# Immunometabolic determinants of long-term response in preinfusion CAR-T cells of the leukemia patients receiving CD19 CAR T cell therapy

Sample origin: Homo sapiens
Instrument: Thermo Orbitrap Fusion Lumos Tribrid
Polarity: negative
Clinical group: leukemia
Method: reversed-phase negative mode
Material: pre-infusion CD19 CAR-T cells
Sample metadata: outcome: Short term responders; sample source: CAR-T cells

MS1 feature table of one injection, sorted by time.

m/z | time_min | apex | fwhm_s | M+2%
189.8582 | 14.84 | 6.3e4 | 80 | -
160.8422 | 14.85 | 1.5e5 | 114 | -
162.8393 | 14.85 | 1.3e5 | 99 | -
123.9465 | 14.85 | 1.3e5 | 14 | -
132.8680 | 14.85 | 8.6e4 | 86 | -
134.8654 | 14.85 | 6.5e4 | 83 | -
326.9033 | 14.86 | 5.8e4 | 120 | -
122.0248 | 14.89 | 1.1e5 | 3 | -
111.0201 | 14.89 | 1.1e5 | 5 | -
102.9488 | 14.89 | 1.0e5 | 123 | -
136.9099 | 14.89 | 5.7e4 | 121 | -
202.0537 | 14.93 | 7.6e4 | 4 | -
340.8362 | 14.93 | 7.1e4 | 4 | -
386.8419 | 14.93 | 5.4e4 | 5 | -
336.8594 | 14.95 | 2.5e5 | 4 | -
